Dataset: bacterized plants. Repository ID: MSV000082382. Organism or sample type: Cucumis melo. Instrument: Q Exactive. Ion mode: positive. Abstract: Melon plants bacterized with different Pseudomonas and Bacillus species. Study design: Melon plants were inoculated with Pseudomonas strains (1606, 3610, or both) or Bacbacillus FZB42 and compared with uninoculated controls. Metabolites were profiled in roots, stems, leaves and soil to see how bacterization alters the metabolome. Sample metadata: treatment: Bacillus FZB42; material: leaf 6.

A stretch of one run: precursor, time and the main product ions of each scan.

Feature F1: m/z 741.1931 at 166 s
433.114	23
415.104	24
397.092	18
379.083	16
367.082	18
337.071	38
313.070	94
283.060	50
212.092	16
204.066	26
194.081	19
166.086	8
147.044	100
119.049	10

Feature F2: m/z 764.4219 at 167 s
764.420	100
746.407	8
533.163	5
471.370	5
251.143	6
235.078	5
234.074	7
189.128	7
137.096	7
111.081	11
97.065	5
95.086	6
85.029	5
83.985	4

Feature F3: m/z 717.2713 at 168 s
685.249	31
560.201	20
528.175	100
502.193	15
487.169	3
381.139	4
375.096	11
360.123	4
359.121	4
343.126	3
342.114	3
321.119	4
279.994	3
180.063	17

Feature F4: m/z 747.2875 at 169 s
747.286	51
715.260	15
683.233	5
590.211	4
527.168	4
518.155	5
393.107	11
361.080	100
339.096	7
317.090	13
299.077	7
243.087	4
234.074	9
179.056	17

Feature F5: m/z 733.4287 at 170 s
733.427	100
701.255	7
614.773	7
576.220	24
575.217	8
544.197	40
543.191	9
516.204	6
211.754	6
207.067	7
177.055	12
136.857	5

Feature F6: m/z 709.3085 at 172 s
552.236	100
520.211	18
492.213	4
488.181	4
474.164	2
399.156	6
367.129	12
355.129	9
339.135	13
339.097	3
335.102	2
204.067	7
166.087	6
138.092	5

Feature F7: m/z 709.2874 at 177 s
552.235	28
520.208	100
492.214	8
488.182	14
367.129	50
355.129	21
354.121	7
339.135	34
339.098	10
335.102	9
325.119	8
204.066	40
166.086	8
138.091	6

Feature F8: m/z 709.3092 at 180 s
627.245	13
552.234	30
520.208	100
492.214	7
488.182	14
474.165	7
367.129	44
355.129	20
339.135	27
339.097	8
335.102	8
325.118	7
204.066	9
166.086	8

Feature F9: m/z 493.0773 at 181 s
493.077	100
417.069	29
341.061	6
272.982	17
261.094	8
255.016	36
243.084	10
196.974	14
179.008	13
160.998	4
139.015	1
120.967	1
97.029	1
85.029	1

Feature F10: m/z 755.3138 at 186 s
673.252	7
641.223	12
598.240	60
566.214	100
534.189	53
506.191	14
371.124	6
339.097	6
315.134	16
311.102	11
303.133	11
285.125	6
276.087	22
259.107	6

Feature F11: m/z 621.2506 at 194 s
585.232	5
464.182	100
448.186	38
447.177	9
446.170	23
418.176	8
406.177	11
404.162	17
311.102	14
295.108	10
293.092	12
283.107	4
281.092	4
166.086	4

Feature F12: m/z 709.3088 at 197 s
341.150	7
333.144	7
319.130	9
309.123	7
301.118	13
259.108	4
212.092	100
204.066	35
194.081	95
182.081	22
172.040	6
166.087	8
152.071	20
108.081	5

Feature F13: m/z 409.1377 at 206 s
409.138	100
379.129	9
377.113	9
353.055	7
305.175	6
261.181	6
188.101	11
187.097	6
151.177	5
133.038	5
102.981	6

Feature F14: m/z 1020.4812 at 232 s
831.088	3
499.303	4
481.296	17
463.286	4
283.081	19
265.071	18
247.060	10
161.095	2
139.039	17
121.028	100
109.029	3
95.049	3
85.029	2
81.034	4

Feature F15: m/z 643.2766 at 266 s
615.284	41
601.269	20
597.274	100
583.256	47
537.245	6
459.207	6
431.172	11
415.178	6
283.085	11
241.075	13
215.059	16
213.043	26
197.049	10
195.033	6

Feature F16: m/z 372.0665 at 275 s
327.008	7
251.000	17
174.992	34
98.984	100

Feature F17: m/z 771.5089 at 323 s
771.516	16
677.535	8
659.525	64
421.293	6
365.269	31
347.258	100
319.264	7
305.246	8
263.200	6
195.003	36
185.077	9
184.073	94
125.000	7
86.097	10

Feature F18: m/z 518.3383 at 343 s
518.341	11
487.298	34
478.697	2
431.234	54
375.173	100
319.109	37
263.047	17
243.773	3
235.171	2
140.987	2

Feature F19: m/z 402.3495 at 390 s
402.350	100
192.113	3
191.107	5
177.091	70
163.075	8
150.068	12
138.068	33
137.060	56
136.052	22
121.065	3
83.086	3

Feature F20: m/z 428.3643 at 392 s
428.365	93
205.122	11
189.091	2
166.095	9
165.091	100
164.083	43
137.096	4
136.089	6
121.065	3
83.086	2

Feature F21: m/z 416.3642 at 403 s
416.365	74
206.126	2
205.122	4
192.110	3
191.107	30
178.094	4
177.091	8
164.083	4
152.081	11
151.075	100
150.068	21
123.080	3
122.073	3

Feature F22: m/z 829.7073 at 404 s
829.701	30
563.407	16
550.402	18
301.143	6
299.128	100
297.114	7
285.111	34
284.104	8
283.134	8
281.120	9
271.133	7
191.107	5
151.076	20
81.070	5

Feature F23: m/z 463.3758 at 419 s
430.381	100
362.785	3
322.353	2
321.192	3
205.122	12
177.091	4
165.091	56
164.083	23
137.060	3

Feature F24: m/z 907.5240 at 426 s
629.223	34
628.215	15
597.201	14
569.203	100
553.221	8
541.206	8
496.171	12
495.165	11
469.187	5
468.174	2
441.194	4
433.280	2
372.100	2
239.252	2

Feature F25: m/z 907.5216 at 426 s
629.224	41
628.217	18
597.200	25
569.203	100
553.218	8
541.213	6
496.171	14
495.165	11
469.189	4
468.176	3
441.189	4
229.252	2

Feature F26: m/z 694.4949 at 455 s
663.455	33
663.356	2
607.391	59
551.328	55
495.266	100
439.204	50
383.140	26
327.078	11

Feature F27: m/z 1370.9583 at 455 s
709.517	3
664.458	59
663.454	73
608.393	38
607.391	54
552.332	40
551.328	53
496.269	56
495.266	100
440.208	21
439.203	47
384.145	6
383.142	19
327.078	6

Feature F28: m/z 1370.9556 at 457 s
1301.759	5
663.454	50
607.392	47
551.327	59
495.267	100
439.204	41
383.142	13
250.887	3
140.849	3
118.101	4

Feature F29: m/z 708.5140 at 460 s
663.455	33
607.390	55
596.473	42
574.493	4
551.329	46
519.890	2
496.398	3
495.266	100
439.203	45
383.140	20
327.079	10
206.130	2
204.996	2
134.982	32
